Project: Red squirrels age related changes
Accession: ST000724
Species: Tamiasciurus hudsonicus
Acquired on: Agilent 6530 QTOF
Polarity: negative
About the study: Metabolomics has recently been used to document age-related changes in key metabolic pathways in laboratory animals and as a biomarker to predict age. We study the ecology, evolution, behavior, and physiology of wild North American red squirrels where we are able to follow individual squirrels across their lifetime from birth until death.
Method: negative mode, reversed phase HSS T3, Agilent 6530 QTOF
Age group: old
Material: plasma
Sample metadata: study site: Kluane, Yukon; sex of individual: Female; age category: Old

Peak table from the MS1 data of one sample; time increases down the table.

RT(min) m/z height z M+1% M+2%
6.31 178.977 2.4e3 - - -
6.31 199.058 1.4e3 - - -
6.32 189.029 1.3e3 - - -
6.34 241.085 1.4e3 - - -
6.36 241.089 1.5e3 - - -
6.38 341.123 2.2e3 1 16 -
6.41 299.076 1.4e3 - - -
6.44 231.077 3.3e3 1 22 -
6.47 158.082 1.4e3 - - -
6.49 397.106 3.8e3 1 23 36
6.51 429.118 2.3e3 1 30 -
6.52 203.091 1.4e3 - - -
6.54 199.058 1.9e3 - - -
6.55 189.029 1.4e3 - - -
6.60 307.047 2.4e3 - - -
6.61 160.841 4.9e3 - - -
6.61 317.076 4.6e3 1 20 -
6.61 190.051 3.9e3 - - -
6.61 255.822 2.5e3 - - -
6.61 162.838 4.5e3 1 10 30
6.61 257.819 2.5e3 - - -
6.66 233.043 4.1e3 - - -
6.66 223.014 2.4e3 - - -
6.66 215.033 1.4e3 - - -
6.66 341.124 1.6e3 - - -
6.66 207.050 1.5e3 - - -
6.67 59.015 1.5e3 - - -
6.73 381.111 6.0e3 - - -
6.74 283.133 6.7e3 1 17 -
6.74 413.121 4.7e3 1 30 -
6.74 403.093 2.5e3 1 26 38
6.75 239.143 2.5e3 1 15 -
6.75 383.109 2.3e3 - - -
6.76 382.113 1.3e3 - - -
6.82 241.119 4.9e3 1 15 -
6.82 283.083 4.4e3 - - -
6.83 246.007 1.8e3 - - -
6.86 164.929 1.5e3 - - -
6.86 131.071 2.7e3 - - -
6.89 273.127 1.4e3 - - -
6.89 215.031 1.3e3 - - -
6.96 179.055 1.5e3 - - -
6.97 172.097 5.8e3 - - -
6.98 190.928 1.6e3 - - -
7.04 163.040 6.7e3 1 14 -
7.06 207.006 1.6e3 - - -
7.08 207.010 1.8e3 - - -
7.10 207.045 1.3e3 - - -
7.11 257.818 1.9e3 - - -
7.18 199.007 8.5e3 - - -
7.18 413.173 1.4e3 - - -
7.21 143.071 1.8e3 - - -
7.22 206.082 2.2e3 - - -
7.22 225.087 2.1e3 - - -
7.22 159.066 1.7e3 - - -
7.32 179.049 1.5e3 - - -
7.32 230.056 1.4e3 - - -
7.33 240.085 3.3e3 - - -
7.34 163.040 1.6e3 - - -
7.38 179.046 1.5e3 - - -
7.39 199.095 1.5e3 - - -
7.41 203.092 1.4e3 - - -
7.50 179.047 1.6e3 - - -
7.51 363.133 1.7e3 - - -
7.53 179.040 2.2e3 - - -
7.55 413.122 7.3e3 1 20 -
7.56 403.092 3.3e3 1 17 29
7.56 204.066 8.5e3 1 19 -
7.58 207.050 1.6e3 - - -
7.62 208.060 1.9e3 - - -
7.65 245.094 2.1e3 - - -
7.65 222.991 1.6e3 - - -
7.65 233.021 1.5e3 - - -
7.67 242.944 1.5e3 - - -
7.67 217.107 1.4e3 - - -
7.74 421.137 3.0e3 1 24 -
7.75 375.132 1.8e3 1 29 45
7.80 145.042 8.0e3 1 11 -
7.80 181.016 1.3e3 - - -
7.81 164.927 1.9e3 - - -
7.81 144.045 1.6e3 - - -
7.86 469.115 3.1e3 1 25 -
7.86 207.080 2.6e3 - - -
7.86 186.113 1.8e3 - - -
7.86 274.069 1.5e3 - - -
7.90 172.099 2.1e3 - - -
7.90 143.071 2.0e3 - - -
7.90 215.092 2.0e3 - - -
7.94 336.108 2.1e3 1 22 -
7.96 498.257 1.7e3 1 35 -
8.00 363.070 3.8e3 1 19 -
8.00 353.041 1.9e3 1 15 31
8.02 343.140 4.8e3 1 20 -
8.04 515.753 7.7e3 2 49 -
8.06 377.136 2.1e3 1 18 -
8.07 197.023 1.3e3 - - -
8.08 196.025 5.0e3 - - -
8.08 361.150 1.3e3 - - -
8.09 161.046 1.9e3 - - -
8.10 313.080 1.7e3 - - -
8.16 207.836 2.5e3 - - -
8.16 174.956 6.4e3 - - -
8.21 102.957 1.9e3 - - -
8.23 207.051 1.4e3 - - -
8.26 205.839 2.6e3 - - -
8.28 443.174 2.5e3 1 34 -
8.32 140.986 3.4e3 - - -
8.34 242.944 1.5e3 - - -
8.36 225.087 2.2e3 - - -
8.39 575.195 2.9e3 1 35 -
8.39 201.113 1.7e3 - - -
8.40 202.108 5.5e3 1 17 -
8.40 575.198 3.2e3 1 32 -
8.41 297.038 3.6e3 1 18 -
8.41 194.983 2.3e3 - - -
8.41 205.012 1.7e3 - - -
8.42 222.001 1.6e3 - - -
8.45 195.063 3.8e3 1 13 -
8.45 307.140 2.1e3 - - -
8.46 145.087 1.4e3 - - -
8.51 179.054 1.7e3 - - -
8.53 180.973 2.0e3 - - -
8.56 619.774 1.7e3 2 98 -
8.57 239.055 1.7e3 - - -
8.60 471.075 2.3e3 - - -
8.61 481.109 4.1e3 - - -
8.61 539.190 2.4e3 1 27 -
8.62 517.206 2.6e3 1 33 -
8.62 782.217 1.7e3 - - -
8.62 491.062 1.5e3 1 27 34
8.62 476.094 1.4e3 - - -
8.62 479.113 1.6e3 - - -
8.63 779.248 1.7e3 - - -
8.63 197.808 1.6e3 - - -
8.63 791.199 1.4e3 1 48 39
8.64 510.973 1.6e3 - - -
8.64 435.155 1.3e3 - - -
8.65 695.285 7.2e3 - - -
8.65 143.087 5.2e3 1 18 -
8.65 391.140 4.6e3 1 26 -
8.65 471.008 3.4e3 1 27 76
8.65 221.133 3.0e3 1 19 -
8.65 783.186 1.4e3 - - -
8.66 283.133 2.7e3 1 22 -
8.66 347.307 1.8e3 - - -
8.66 443.107 1.7e3 - - -
8.66 445.060 1.4e3 1 31 -
8.66 729.235 1.3e3 1 60 -
8.67 408.130 2.1e3 - - -
8.67 521.239 1.7e3 1 37 -
8.67 755.246 1.3e3 1 46 -
8.68 175.096 1.5e3 - - -
8.68 783.173 1.5e3 - - -
8.69 775.225 3.3e3 1 47 -
8.69 820.140 2.5e3 - - -
8.71 475.092 4.0e3 - - -
8.71 781.219 4.0e3 - - -
8.71 771.216 2.5e3 1 43 40
8.71 565.988 1.7e3 - - -
8.72 481.109 4.5e3 1 26 -
8.72 471.076 2.6e3 - - -
8.72 543.081 1.4e3 - - -
8.77 204.066 6.5e3 - - -
8.82 377.181 1.5e3 - - -
8.86 145.086 1.9e3 - - -
8.88 151.040 1.7e3 - - -
8.89 217.108 2.2e3 - - -
8.90 236.092 4.5e3 1 13 -
8.90 445.190 1.4e3 1 34 -
8.91 359.125 2.0e3 - - -
8.92 255.822 2.3e3 - - -
8.97 325.093 2.6e3 - - -
9.01 190.927 1.4e3 - - -
9.07 405.109 7.8e3 1 21 36
9.07 483.125 3.2e3 1 27 -
9.07 159.102 2.6e3 - - -
9.07 473.093 2.4e3 1 25 -
9.07 477.106 2.3e3 1 27 -
9.07 348.318 1.6e3 - - -
9.07 775.247 1.5e3 1 44 -
9.07 473.022 2.2e3 1 28 61
9.07 507.992 1.8e3 1 29 107
9.07 785.235 1.5e3 1 51 -
9.07 393.155 1.4e3 1 25 -
9.08 477.109 1.9e3 1 32 -
9.20 132.868 2.0e3 - - -
9.21 207.051 1.4e3 - - -
9.24 242.944 1.4e3 - - -
9.29 179.041 1.8e3 - - -
9.33 529.265 2.4e3 1 36 -
9.42 207.051 1.4e3 - - -
9.42 262.112 1.4e3 - - -
9.47 313.128 1.5e3 - - -
9.47 349.107 1.8e3 - - -
9.52 529.266 1.8e3 1 34 -
9.57 309.077 5.4e3 1 26 -
9.57 345.135 2.1e3 1 32 -
9.57 190.927 1.4e3 - - -
9.65 345.152 1.9e3 - - -
9.67 804.851 1.9e3 2 72 -
